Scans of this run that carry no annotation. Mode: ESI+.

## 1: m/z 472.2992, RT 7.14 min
472.2992: 100%;
455.3446: 5%;
438.3389: 2%;
437.3316: 3%;
414.2846: 3%;
413.2798: 19%;
412.2758: 72%;
369.3437: 3%;
331.2063: 3%;
315.2203: 3%;
313.1972: 4%;
257.2128: 4%;
204.9706: 3%;
171.0935: 4%;
157.0765: 5%;
145.0748: 5%;
143.0584: 2%;
135.0882: 2%;
133.0746: 3%;
131.0611: 3%;
121.0730: 3%;
97.0683: 7%

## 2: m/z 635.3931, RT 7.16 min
635.3898: 57%;
633.3818: 27%;
577.3499: 17%;
575.3119: 27%;
513.3405: 27%;
415.2652: 33%;
373.2587: 20%;
359.2072: 53%;
355.2419: 20%;
343.2122: 46%;
342.2039: 28%;
341.1985: 100%;
327.2173: 20%;
317.1599: 35%;
316.1482: 22%;
315.1819: 29%;
315.1442: 69%;
301.1660: 29%;
300.1565: 21%;
299.1520: 27%;
121.0722: 18%;
107.0544: 22%

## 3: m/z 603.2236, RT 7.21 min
603.2234: 100%;
548.2046: 5%;
545.2113: 6%;
544.2079: 13%;
543.1991: 12%;
530.1924: 5%;
529.2132: 16%;
528.2073: 35%;
527.2043: 88%;
526.1957: 11%;
525.1881: 7%;
520.2094: 9%;
516.2140: 6%;
502.2274: 5%;
501.2201: 13%;
500.2127: 34%;
499.2087: 74%;
498.2017: 64%;
497.1960: 7%;
484.1864: 4%;
483.2109: 9%;
482.2074: 7%

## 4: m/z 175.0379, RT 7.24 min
158.0859: 10%;
158.0446: 6%;
146.0773: 5%;
145.0774: 8%;
143.0596: 11%;
141.0421: 6%;
134.0759: 5%;
133.0741: 13%;
131.0583: 6%;
130.0464: 6%;
128.0316: 8%;
119.0564: 16%;
115.0112: 7%;
105.0421: 8%;
96.9959: 6%;
91.0236: 18%;
84.9945: 100%

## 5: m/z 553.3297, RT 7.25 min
553.3289: 91%;
319.1945: 52%;
263.1276: 37%;
237.1472: 28%;
225.1469: 34%;
223.1301: 38%;
211.1290: 100%;
209.1112: 40%;
199.1275: 28%;
197.1125: 42%;
196.1039: 44%;
195.0972: 28%;
181.0798: 30%;
171.0944: 48%;
169.0780: 39%;
157.0770: 51%;
145.0760: 32%;
143.0593: 33%;
133.0748: 42%;
121.0724: 47%;
121.0359: 53%;
119.0563: 28%

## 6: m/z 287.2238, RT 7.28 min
199.1287: 27%;
173.1094: 26%;
171.0947: 32%;
161.1104: 33%;
159.0932: 48%;
157.0768: 39%;
149.1081: 52%;
147.0908: 36%;
145.0756: 52%;
135.0892: 32%;
133.0744: 69%;
131.0579: 32%;
123.0894: 26%;
121.0720: 65%;
119.0569: 71%;
109.0701: 35%;
107.0548: 100%;
105.0388: 77%;
95.0534: 24%;
93.0368: 54%;
91.0208: 26%;
81.0348: 24%

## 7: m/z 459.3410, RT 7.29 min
457.3514: 14%;
456.3548: 6%;
441.3242: 7%;
219.1161: 6%;
205.1022: 17%;
203.0871: 6%;
191.0884: 9%;
189.1439: 5%;
189.1052: 6%;
187.0873: 6%;
177.0704: 7%;
173.1086: 11%;
166.0730: 7%;
165.0677: 100%;
149.0708: 17%;
147.0878: 6%;
132.0779: 8%;
109.0712: 9%;
105.0381: 5%;
104.0757: 12%;
95.0532: 7%;
81.0342: 9%

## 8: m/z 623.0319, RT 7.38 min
623.0318: 100%;
621.4105: 7%;
620.4054: 7%;
561.3306: 6%;
558.0128: 23%;
541.0058: 7%;
540.0028: 68%;
477.9839: 25%;
475.9900: 14%;
457.9754: 5%;
455.9794: 12%;
415.9661: 10%;
413.9702: 11%;
393.9610: 14%;
353.9448: 4%;
352.9382: 4%;
351.9509: 5%;
343.2135: 4%;
331.9441: 8%;
329.9476: 4%;
289.9302: 4%;
125.9634: 4%

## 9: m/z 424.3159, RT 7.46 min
424.3160: 100%;
410.2975: 1%;
409.2919: 3%;
362.3241: 1%;
361.3182: 4%;
360.3143: 15%;
346.2994: 1%;
290.2323: 1%;
276.2156: 1%;
248.1835: 1%;
220.1492: 3%;
206.1322: 2%;
178.0988: 2%;
151.0683: 1%;
150.0639: 5%;
137.0523: 1%;
136.0467: 6%;
109.0192: 1%

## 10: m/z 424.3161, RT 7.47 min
424.3158: 100%;
422.3015: 1%;
410.2939: 1%;
409.2918: 3%;
361.3188: 3%;
360.3145: 14%;
346.2995: 1%;
290.2307: 1%;
276.2151: 1%;
248.1826: 2%;
221.1532: 1%;
220.1490: 3%;
206.1322: 2%;
178.0986: 2%;
169.0477: 1%;
151.0705: 1%;
150.0641: 5%;
137.0513: 1%;
136.0469: 8%;
109.0191: 1%

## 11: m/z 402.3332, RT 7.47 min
340.3370: 2%;
339.3352: 22%;
338.3318: 100%;
108.0174: 10%

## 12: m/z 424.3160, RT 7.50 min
424.3156: 100%;
422.2997: 2%;
410.2944: 1%;
409.2928: 3%;
361.3176: 4%;
360.3155: 16%;
347.3031: 1%;
346.3011: 1%;
325.1947: 1%;
318.2667: 1%;
290.2317: 1%;
276.2140: 1%;
248.1815: 2%;
220.1495: 3%;
206.1316: 3%;
178.0983: 3%;
165.0876: 1%;
150.0640: 6%;
137.0522: 1%;
136.0468: 9%;
122.0278: 1%;
109.0196: 2%

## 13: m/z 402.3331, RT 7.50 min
340.3372: 3%;
339.3359: 18%;
338.3322: 100%;
108.0176: 14%;
95.0522: 2%

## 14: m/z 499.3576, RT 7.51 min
499.3564: 100%;
497.3520: 15%;
497.2609: 1%;
496.3285: 1%;
485.3312: 1%;
479.3425: 1%;
368.3105: 1%;
367.3103: 4%;
201.0245: 1%;
195.0781: 1%;
181.9661: 1%;
181.0582: 1%;
158.9413: 1%;
131.0568: 1%;
122.9488: 1%;
121.0735: 1%;
119.0559: 1%;
104.9367: 1%;
104.0738: 1%;
97.0713: 1%;
93.0352: 1%

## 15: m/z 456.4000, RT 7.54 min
456.3999: 100%;
454.3296: 3%;
453.3241: 2%;
398.3289: 5%;
397.3219: 14%;
295.2882: 2%;
264.2513: 3%;
184.0531: 2%;
181.0600: 2%;
149.0729: 2%;
145.0771: 3%;
144.0768: 15%;
123.0908: 3%;
119.0555: 3%;
109.0708: 3%;
107.0558: 5%;
104.0749: 2%;
98.9431: 2%;
97.0689: 3%;
85.9994: 5%;
85.0680: 2%;
84.9941: 70%

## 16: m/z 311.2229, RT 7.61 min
311.2229: 100%;
218.8505: 6%;
191.0996: 7%;
184.0873: 10%;
183.0948: 12%;
182.0929: 22%;
173.0856: 18%;
162.1135: 9%;
160.0090: 5%;
159.0145: 7%;
157.0774: 4%;
147.0077: 5%;
145.0773: 10%;
140.9962: 6%;
131.0592: 9%;
128.9932: 7%;
119.0549: 5%;
109.0710: 4%;
107.0553: 12%;
106.0435: 7%;
105.0381: 7%;
81.0350: 7%

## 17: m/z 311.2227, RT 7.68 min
311.2220: 100%;
191.0975: 6%;
183.0962: 6%;
182.0916: 37%;
181.0287: 4%;
179.0351: 4%;
175.0862: 8%;
173.0903: 16%;
164.0807: 10%;
159.0099: 7%;
149.1068: 4%;
148.0591: 5%;
147.0084: 4%;
140.9949: 8%;
135.0896: 8%;
133.0739: 6%;
119.0578: 4%;
107.0557: 7%;
105.0406: 6%;
95.0536: 6%;
93.0351: 8%;
81.0351: 8%

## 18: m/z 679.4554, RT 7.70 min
679.4549: 21%;
677.4443: 13%;
620.4002: 10%;
619.3972: 23%;
377.2225: 5%;
375.2049: 14%;
361.2228: 7%;
360.2139: 28%;
359.2108: 100%;
357.1953: 11%;
344.2187: 19%;
343.2142: 84%;
342.2053: 21%;
341.1987: 24%;
333.1576: 7%;
327.2179: 10%;
327.1827: 5%;
317.1610: 10%;
301.1663: 10%;
299.1505: 7%;
191.0833: 5%;
175.0875: 6%

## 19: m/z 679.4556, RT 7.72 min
679.4551: 16%;
677.4440: 11%;
620.4007: 13%;
619.3972: 30%;
375.2054: 11%;
361.2213: 6%;
360.2144: 22%;
359.2108: 79%;
357.1946: 11%;
344.2185: 21%;
343.2142: 100%;
342.2060: 26%;
341.1992: 18%;
327.2185: 7%;
317.1619: 11%;
313.1664: 6%;
301.1660: 10%;
299.1491: 6%;
247.1158: 6%;
204.0918: 8%;
191.0843: 7%;
175.0863: 9%

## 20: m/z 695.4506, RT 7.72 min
695.4513: 18%;
693.4393: 13%;
635.3918: 13%;
375.2043: 29%;
360.2161: 16%;
359.2097: 40%;
357.1938: 25%;
349.1511: 12%;
345.1911: 11%;
344.2166: 25%;
344.1837: 19%;
343.2137: 100%;
343.1785: 69%;
342.2054: 12%;
341.1995: 34%;
327.2170: 15%;
317.1619: 31%;
315.1821: 19%;
315.1456: 22%;
301.1661: 34%;
231.1190: 12%;
203.0843: 12%

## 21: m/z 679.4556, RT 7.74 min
679.4573: 19%;
677.4424: 13%;
620.4005: 18%;
619.3967: 39%;
375.2058: 10%;
360.2147: 21%;
359.2098: 71%;
357.1942: 11%;
344.2178: 24%;
343.2141: 100%;
342.2065: 45%;
341.1979: 21%;
327.1822: 7%;
317.1609: 18%;
313.1665: 7%;
301.1660: 13%;
299.1489: 9%;
247.1156: 7%;
204.0927: 11%;
191.0835: 9%;
175.0873: 13%;
161.0690: 9%

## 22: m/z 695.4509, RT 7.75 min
695.4443: 23%;
693.4651: 16%;
635.3944: 18%;
375.2047: 31%;
360.2180: 15%;
359.2096: 33%;
358.1993: 14%;
357.1955: 23%;
349.1510: 14%;
344.2182: 24%;
343.2150: 100%;
343.1794: 30%;
342.2040: 13%;
341.1988: 31%;
327.2165: 17%;
317.1596: 27%;
315.1821: 20%;
315.1459: 35%;
301.1649: 34%;
299.1481: 15%;
271.2296: 14%;
231.1206: 12%

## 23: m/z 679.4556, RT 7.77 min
679.4545: 24%;
677.4427: 18%;
620.4039: 15%;
619.3951: 35%;
375.2054: 16%;
360.2145: 20%;
359.2095: 88%;
357.1941: 13%;
344.2180: 19%;
343.2140: 100%;
342.2068: 42%;
341.1996: 23%;
327.2159: 10%;
317.1604: 20%;
301.1665: 10%;
299.1496: 7%;
259.1141: 8%;
256.1747: 21%;
247.1153: 8%;
204.0929: 11%;
191.0831: 8%;
175.0874: 7%

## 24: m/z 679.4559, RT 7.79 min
679.4567: 8%;
677.4037: 10%;
620.3992: 15%;
619.3956: 32%;
375.2052: 7%;
360.2150: 19%;
359.2106: 100%;
357.1941: 6%;
344.2179: 13%;
343.2140: 63%;
342.2051: 31%;
341.1978: 17%;
327.2173: 8%;
317.1609: 13%;
301.1653: 7%;
299.1495: 6%;
257.1786: 8%;
256.1758: 50%;
238.1631: 9%;
204.0925: 10%;
191.0828: 6%;
175.0868: 7%

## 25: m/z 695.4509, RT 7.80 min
695.4574: 13%;
693.4428: 12%;
637.4061: 11%;
635.3954: 12%;
391.2009: 12%;
375.2072: 35%;
360.2148: 20%;
359.2092: 61%;
357.1954: 31%;
349.1539: 14%;
344.2186: 29%;
343.2137: 100%;
343.1789: 16%;
341.1982: 27%;
327.2171: 18%;
317.1621: 22%;
315.1812: 42%;
315.1440: 18%;
301.1661: 34%;
231.1176: 14%;
203.0857: 14%;
191.0469: 22%

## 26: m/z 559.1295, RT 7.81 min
559.1312: 100%;
557.3568: 5%;
556.3513: 11%;
357.0584: 6%;
301.0461: 6%;
299.0495: 3%;
286.9945: 3%;
283.0310: 3%;
227.0228: 5%;
225.0448: 5%;
225.0266: 4%;
224.0471: 3%;
223.0461: 7%;
205.1760: 3%;
201.1451: 3%;
175.1262: 3%;
161.1097: 3%;
159.0927: 4%;
135.0886: 3%;
121.0710: 5%;
107.0528: 3%;
105.0394: 3%

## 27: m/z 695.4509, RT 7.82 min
695.4484: 14%;
635.3927: 11%;
375.2066: 26%;
373.1896: 12%;
360.2170: 29%;
359.2099: 85%;
358.2019: 17%;
357.1945: 21%;
345.1928: 11%;
344.2176: 27%;
343.2153: 100%;
342.2046: 15%;
341.1996: 46%;
327.2173: 14%;
317.1614: 36%;
315.1817: 21%;
315.1469: 18%;
301.1648: 34%;
300.1555: 12%;
299.1485: 12%;
191.0844: 11%;
191.0474: 16%

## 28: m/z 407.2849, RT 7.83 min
405.2473: 3%;
405.1812: 3%;
391.3288: 10%;
361.3209: 3%;
360.3156: 8%;
357.2302: 4%;
339.2109: 10%;
321.1973: 4%;
223.1324: 3%;
211.0790: 3%;
171.0950: 3%;
156.9921: 3%;
155.9884: 5%;
154.9855: 98%;
136.9706: 3%;
123.0517: 3%;
116.9675: 3%;
107.0558: 4%;
98.9518: 100%;
95.0517: 4%;
85.0663: 3%;
79.0200: 3%

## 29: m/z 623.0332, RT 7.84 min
623.0318: 100%;
621.4094: 8%;
620.4052: 4%;
558.0155: 26%;
541.0054: 9%;
540.0038: 74%;
477.9853: 28%;
475.9896: 19%;
455.9841: 13%;
415.9661: 9%;
413.9716: 9%;
393.9620: 19%;
373.9535: 4%;
351.9505: 6%;
331.9433: 8%;
311.2207: 5%;
289.9306: 5%

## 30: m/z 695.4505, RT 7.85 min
695.4562: 13%;
375.2047: 15%;
360.2152: 15%;
359.2096: 37%;
358.2002: 14%;
357.1966: 20%;
349.1509: 20%;
344.2174: 21%;
343.2144: 100%;
343.1786: 17%;
342.2034: 28%;
341.1988: 86%;
327.2191: 17%;
326.2097: 11%;
317.1615: 30%;
315.1825: 15%;
315.1451: 30%;
303.1108: 12%;
301.1644: 25%;
299.1505: 11%;
203.0867: 11%;
191.0482: 15%

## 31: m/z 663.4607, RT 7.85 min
663.4599: 82%;
661.4470: 38%;
645.4482: 9%;
604.4061: 9%;
603.4025: 15%;
375.2062: 8%;
361.2249: 11%;
360.2129: 17%;
359.2098: 100%;
357.1949: 17%;
344.2198: 18%;
343.2141: 51%;
343.1819: 11%;
342.2071: 29%;
341.1996: 27%;
329.1972: 9%;
327.2176: 27%;
325.1996: 8%;
317.1616: 11%;
313.2022: 10%;
313.1684: 9%;
285.1676: 8%

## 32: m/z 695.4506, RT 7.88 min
695.4495: 15%;
635.3898: 12%;
375.2051: 30%;
360.2171: 20%;
359.2091: 31%;
358.1998: 14%;
357.1941: 42%;
355.1794: 17%;
344.2198: 20%;
343.2147: 100%;
343.1819: 25%;
342.2014: 16%;
341.1987: 67%;
327.2156: 16%;
317.1622: 44%;
315.1823: 33%;
315.1449: 32%;
301.1637: 30%;
299.1493: 14%;
191.0838: 17%;
191.0493: 17%;
175.0867: 11%

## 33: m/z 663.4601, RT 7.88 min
663.4608: 100%;
661.4467: 51%;
645.4481: 10%;
603.3993: 15%;
375.2041: 14%;
361.2253: 14%;
360.2153: 13%;
359.2118: 57%;
357.1938: 29%;
345.2316: 13%;
344.2197: 15%;
343.2142: 66%;
342.2062: 32%;
341.1984: 36%;
329.1961: 10%;
327.2177: 17%;
325.2041: 10%;
317.1585: 15%;
313.2016: 15%;
301.1654: 13%;
299.1837: 10%;
285.1676: 10%

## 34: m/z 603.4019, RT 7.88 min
603.4013: 100%;
601.3875: 15%;
586.3954: 5%;
585.3878: 10%;
327.2169: 6%;
326.2119: 12%;
325.2035: 6%;
313.1644: 5%;
312.2244: 8%;
311.2242: 8%;
301.1629: 16%;
300.1571: 17%;
299.1508: 8%;
285.1332: 10%;
258.1423: 5%;
257.1352: 12%;
243.1571: 7%;
205.0661: 5%;
191.0466: 8%;
176.0916: 4%;
175.0879: 20%;
161.0712: 6%

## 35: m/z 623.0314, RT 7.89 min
623.0320: 100%;
621.4042: 10%;
558.0141: 24%;
541.0073: 8%;
540.0035: 78%;
478.9895: 4%;
477.9847: 25%;
475.9872: 12%;
457.9753: 5%;
455.9800: 11%;
415.9667: 12%;
413.9714: 9%;
395.9609: 4%;
393.9623: 13%;
353.9449: 6%;
351.9496: 6%;
343.2157: 7%;
333.9406: 4%;
331.9433: 7%;
329.9473: 4%;
291.9271: 4%;
289.9274: 5%

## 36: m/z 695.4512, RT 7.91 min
693.4712: 10%;
693.4365: 12%;
375.2390: 11%;
375.2053: 20%;
360.2166: 12%;
359.2080: 37%;
358.1940: 13%;
357.1964: 26%;
344.2176: 26%;
343.2142: 100%;
342.2014: 19%;
341.1984: 45%;
329.1971: 10%;
327.2178: 27%;
317.1612: 39%;
315.1819: 21%;
315.1461: 30%;
302.1709: 11%;
301.1644: 53%;
299.1512: 13%;
297.1736: 10%;
191.0490: 15%

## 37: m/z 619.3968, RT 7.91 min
619.3978: 37%;
558.0150: 37%;
550.3582: 11%;
549.3528: 21%;
541.0037: 11%;
540.0031: 100%;
477.9838: 33%;
475.9894: 24%;
455.9834: 22%;
415.9658: 14%;
413.9707: 11%;
393.9624: 24%;
343.2148: 38%;
342.2048: 11%;
341.1983: 15%;
331.9425: 11%;
327.1833: 45%;
301.1633: 15%;
300.1581: 19%;
299.1486: 12%;
244.1226: 10%;
243.1193: 44%

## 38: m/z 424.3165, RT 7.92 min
424.3157: 100%;
422.2203: 1%;
409.2947: 3%;
361.3195: 4%;
360.3151: 19%;
355.2091: 1%;
346.2967: 2%;
290.2314: 2%;
262.1998: 2%;
206.1338: 2%;
184.0537: 2%;
169.0473: 2%;
164.0808: 3%;
159.0932: 2%;
154.9861: 4%;
149.1064: 1%;
145.0419: 1%;
137.0558: 6%;
129.0411: 1%;
121.0348: 1%;
98.9516: 4%;
95.0522: 2%

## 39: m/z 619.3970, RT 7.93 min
619.3945: 43%;
558.0178: 38%;
549.3504: 21%;
541.0034: 8%;
540.0047: 100%;
477.9855: 43%;
475.9917: 24%;
455.9844: 21%;
415.9640: 14%;
413.9708: 9%;
393.9637: 27%;
343.2140: 20%;
342.2032: 14%;
341.1980: 24%;
331.9432: 12%;
328.1862: 10%;
327.1824: 45%;
301.1653: 15%;
300.1563: 17%;
299.1486: 17%;
243.1187: 24%;
233.0986: 9%

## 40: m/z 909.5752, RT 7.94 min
909.5750: 100%;
907.5370: 6%;
906.5328: 14%;
905.5287: 5%;
891.5732: 1%;
852.5528: 1%;
851.5608: 2%;
850.5551: 4%;
849.5536: 8%;
755.4413: 1%;
695.4186: 1%;
502.2454: 1%;
501.2396: 5%;
474.2487: 1%;
473.2490: 3%;
461.3145: 1%;
460.3062: 4%;
459.3027: 16%;
441.2220: 2%;
431.3111: 1%;
390.0213: 1%;
184.0521: 1%

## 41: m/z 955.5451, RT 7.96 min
955.5448: 100%;
794.4883: 1%;
793.4866: 1%;
681.3375: 1%;
680.3365: 2%;
679.3316: 9%;
517.2751: 1%;
333.2322: 1%

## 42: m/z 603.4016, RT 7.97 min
603.4005: 100%;
601.3918: 9%;
585.3879: 9%;
542.1914: 7%;
327.2155: 8%;
326.2098: 16%;
325.2048: 9%;
311.2224: 5%;
302.1682: 6%;
301.1643: 29%;
300.1565: 19%;
299.1484: 8%;
285.1308: 17%;
258.1438: 8%;
257.1367: 16%;
217.1029: 6%;
203.0497: 7%;
191.0474: 17%;
175.0867: 17%;
173.0721: 8%;
161.0697: 9%;
105.0016: 6%

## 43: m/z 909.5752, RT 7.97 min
909.5749: 26%;
907.5327: 38%;
906.5327: 100%;
905.5311: 50%;
851.5703: 5%;
849.5602: 3%;
744.4820: 3%;
658.3530: 3%;
657.3461: 5%;
656.3321: 2%;
655.3317: 3%;
653.3060: 4%;
555.3492: 4%;
541.3681: 5%;
460.3095: 3%;
459.3017: 6%;
301.1642: 2%;
184.0517: 2%

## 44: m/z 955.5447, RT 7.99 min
955.5443: 100%;
953.5867: 1%;
793.4929: 2%;
705.3516: 1%;
681.3397: 1%;
680.3337: 2%;
679.3309: 10%;
653.3123: 2%;
649.4177: 1%;
622.4110: 1%;
619.3916: 1%;
542.3694: 1%;
541.3661: 5%;
438.1877: 1%;
437.1920: 1%;
390.0276: 1%;
365.0972: 1%;
359.2057: 1%;
347.0859: 1%;
341.2028: 1%;
331.1440: 1%;
221.0969: 1%

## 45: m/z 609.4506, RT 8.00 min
609.4514: 60%;
606.4166: 18%;
542.3731: 45%;
541.3698: 100%;
333.2296: 26%;
311.2217: 18%;
307.2135: 52%;
285.2095: 27%;
259.1906: 20%;
187.1256: 17%;
175.0892: 17%;
173.1114: 23%;
171.0933: 17%;
163.0881: 17%;
161.1100: 24%;
149.1093: 23%;
147.0924: 17%;
145.0763: 16%;
135.0895: 31%;
133.0746: 28%;
121.0734: 22%;
107.0541: 18%

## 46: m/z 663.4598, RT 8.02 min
663.4594: 100%;
661.4481: 31%;
635.4295: 8%;
603.4028: 8%;
383.2488: 9%;
361.2245: 23%;
360.2143: 16%;
359.2093: 55%;
358.1989: 12%;
357.1941: 40%;
343.2137: 46%;
342.2059: 13%;
341.1989: 25%;
327.2177: 19%;
327.1835: 9%;
326.2117: 10%;
325.2017: 9%;
317.1613: 20%;
315.1846: 8%;
301.1638: 10%;
285.1684: 8%;
203.0835: 8%

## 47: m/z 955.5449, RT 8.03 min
955.5444: 100%;
953.6509: 1%;
953.5884: 1%;
794.4982: 1%;
793.4879: 2%;
706.3483: 1%;
705.3469: 3%;
679.3325: 2%;
655.3136: 1%;
654.3221: 3%;
653.3168: 7%;
603.4017: 1%;
542.3723: 3%;
541.3685: 7%;
438.1910: 1%;
437.1858: 2%;
390.0275: 1%;
359.2123: 1%;
347.0895: 1%;
343.2143: 1%;
301.1636: 1%;
159.0940: 1%

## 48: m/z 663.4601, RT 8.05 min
663.4595: 100%;
661.4750: 31%;
661.4467: 37%;
660.4629: 8%;
645.4485: 8%;
603.4021: 14%;
375.2016: 8%;
361.2276: 18%;
360.2135: 13%;
359.2099: 56%;
358.1994: 10%;
357.1957: 23%;
344.2165: 16%;
343.2147: 69%;
342.2071: 25%;
341.1996: 32%;
327.2166: 15%;
327.1827: 8%;
325.2072: 9%;
317.1600: 27%;
301.1655: 12%;
285.1701: 10%

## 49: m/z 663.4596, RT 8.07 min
663.4597: 84%;
661.4801: 54%;
660.4576: 9%;
645.4456: 14%;
375.2065: 13%;
361.2248: 20%;
360.2131: 16%;
359.2093: 75%;
358.1981: 12%;
357.1935: 26%;
344.2188: 25%;
343.2136: 100%;
342.2043: 25%;
341.2005: 45%;
327.2186: 26%;
327.1816: 13%;
326.2088: 11%;
325.2039: 15%;
317.1619: 24%;
315.1497: 9%;
301.1629: 16%;
231.1197: 9%

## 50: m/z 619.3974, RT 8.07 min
619.4000: 15%;
617.4547: 14%;
558.0156: 40%;
541.0099: 11%;
540.0040: 100%;
477.9865: 38%;
475.9885: 20%;
455.9819: 21%;
415.9679: 11%;
413.9695: 16%;
393.9632: 20%;
351.9512: 9%;
343.2139: 6%;
331.9423: 9%;
327.2179: 7%;
326.2094: 10%;
317.1577: 8%;
301.1654: 6%;
299.1502: 12%;
289.9299: 7%;
243.1211: 7%;
188.0968: 8%

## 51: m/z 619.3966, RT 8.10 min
619.3982: 19%;
617.4211: 29%;
616.4177: 53%;
558.0158: 31%;
541.0074: 7%;
540.0041: 100%;
477.9857: 46%;
475.9885: 23%;
457.9774: 6%;
455.9827: 20%;
415.9659: 14%;
413.9695: 16%;
393.9620: 20%;
360.1679: 8%;
351.9508: 8%;
343.2153: 9%;
331.9425: 12%;
317.1616: 7%;
301.1636: 9%;
299.1479: 6%;
285.1324: 7%;
175.0874: 6%

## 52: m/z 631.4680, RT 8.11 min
631.4706: 100%;
629.4519: 26%;
628.5188: 4%;
628.4381: 2%;
613.4636: 3%;
611.4445: 2%;
359.2152: 1%;
345.2253: 2%;
344.2170: 8%;
343.2136: 40%;
342.2011: 2%;
341.1995: 5%;
329.1944: 1%;
327.2184: 6%;
325.2033: 1%;
317.1601: 2%;
301.1680: 2%;
300.1562: 1%;
299.1517: 2%;
286.1445: 1%;
175.0873: 2%;
121.0727: 1%

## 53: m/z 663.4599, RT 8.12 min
663.4606: 83%;
661.4467: 44%;
645.4478: 10%;
605.4142: 12%;
603.3995: 13%;
375.2053: 12%;
361.2247: 32%;
360.2183: 19%;
359.2097: 61%;
357.1967: 20%;
345.1931: 10%;
344.2172: 27%;
343.2143: 100%;
343.1809: 25%;
342.2058: 23%;
341.1990: 36%;
327.2175: 31%;
326.2101: 19%;
325.2029: 13%;
317.1611: 20%;
301.1657: 15%;
217.1035: 12%

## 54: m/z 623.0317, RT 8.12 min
623.0312: 100%;
621.4120: 4%;
558.0136: 28%;
541.0079: 8%;
540.0051: 83%;
477.9859: 28%;
475.9890: 19%;
457.9780: 6%;
455.9823: 15%;
415.9665: 11%;
413.9690: 9%;
393.9637: 18%;
353.9488: 4%;
351.9504: 5%;
331.9432: 9%;
317.1623: 4%;
289.9294: 4%;
287.9347: 4%;
133.0732: 4%

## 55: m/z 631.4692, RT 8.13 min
631.4700: 100%;
629.5114: 8%;
629.4521: 44%;
628.5154: 24%;
628.4379: 6%;
613.4553: 3%;
611.4496: 3%;
344.2184: 8%;
343.2156: 40%;
342.2050: 5%;
341.1977: 9%;
331.1768: 3%;
328.2223: 3%;
327.2196: 4%;
326.2097: 3%;
325.2071: 3%;
313.1639: 4%;
300.1603: 5%;
299.1508: 4%;
191.0514: 3%;
145.0246: 4%;
133.0749: 3%

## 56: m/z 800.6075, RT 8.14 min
800.6063: 100%;
798.6176: 2%;
797.6304: 5%;
797.5518: 2%;
602.4587: 2%;
343.2136: 2%;
185.0567: 8%;
184.0518: 85%;
178.0853: 2%;
132.0749: 8%;
124.9743: 3%;
104.0764: 16%

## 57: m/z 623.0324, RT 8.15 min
623.0312: 100%;
621.4109: 7%;
559.0140: 4%;
558.0161: 27%;
541.0077: 10%;
540.0044: 81%;
478.9863: 4%;
477.9848: 29%;
475.9879: 17%;
457.9781: 5%;
455.9834: 17%;
415.9653: 11%;
413.9718: 11%;
393.9654: 16%;
371.9589: 4%;
351.9506: 5%;
343.2137: 8%;
331.9442: 8%;
321.1545: 6%;
290.9130: 4%;
289.9307: 6%;
269.9215: 5%

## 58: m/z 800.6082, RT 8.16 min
800.6051: 100%;
798.6290: 3%;
798.5336: 2%;
797.6256: 6%;
797.5495: 2%;
343.2145: 2%;
313.2660: 2%;
185.0555: 10%;
184.0516: 88%;
132.0750: 6%;
104.0753: 15%

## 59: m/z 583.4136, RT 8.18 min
581.4173: 61%;
297.1920: 80%;
259.1896: 52%;
241.1787: 63%;
221.1337: 52%;
209.1138: 72%;
199.1285: 69%;
185.1107: 64%;
183.0947: 67%;
175.1266: 52%;
173.1100: 84%;
171.0941: 74%;
161.1084: 76%;
159.0927: 63%;
157.0767: 82%;
145.0751: 74%;
133.0743: 74%;
131.0577: 80%;
121.0725: 82%;
119.0565: 100%;
107.0542: 59%;
84.9945: 56%

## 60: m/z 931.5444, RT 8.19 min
931.5458: 100%;
929.7025: 1%;
929.5757: 2%;
928.5970: 2%;
927.5725: 1%;
769.4910: 2%;
765.4536: 3%;
680.3328: 1%;
679.3319: 6%;
656.3399: 2%;
655.3315: 4%;
567.5557: 3%;
566.5518: 8%;
510.3583: 2%;
509.3589: 3%;
463.2533: 1%;
350.0314: 2%;
343.2155: 2%;
327.2202: 2%;
317.1601: 1%;
184.0521: 4%;
104.0762: 1%

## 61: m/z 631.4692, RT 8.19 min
631.4682: 100%;
629.5152: 23%;
629.4525: 25%;
628.5159: 51%;
628.4417: 4%;
615.2423: 3%;
613.4558: 4%;
556.2311: 5%;
553.1902: 4%;
513.2404: 4%;
512.2382: 7%;
511.2341: 17%;
482.2080: 3%;
344.2159: 9%;
343.2159: 39%;
341.1944: 3%;
333.2310: 3%;
327.2158: 6%;
169.1363: 4%;
151.1247: 8%;
145.0244: 4%;
84.9942: 7%

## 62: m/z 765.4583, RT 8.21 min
765.4584: 100%;
763.5024: 5%;
518.2798: 4%;
517.2736: 14%;
490.2447: 5%;
489.2422: 15%;
185.0550: 4%;
184.0521: 94%

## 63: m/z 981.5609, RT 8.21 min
981.5610: 100%;
819.4973: 1%;
706.3583: 1%;
705.3497: 3%;
680.3367: 3%;
679.3304: 8%;
517.2725: 1%;
359.2470: 1%;
347.0826: 1%;
343.2147: 1%;
333.2303: 1%

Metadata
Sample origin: Sarcophyton trocheliophorum
Mass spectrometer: maXis
Extract: dichloromethane-methanol (1:1)
Latitude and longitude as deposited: 7.54 N, 134.47 E
Method: C18 reverse phase, ESI positive, maXis
Material: soft coral tissue, dried
Study: Sarcophyton coral samples from Palau
Keywords: coral
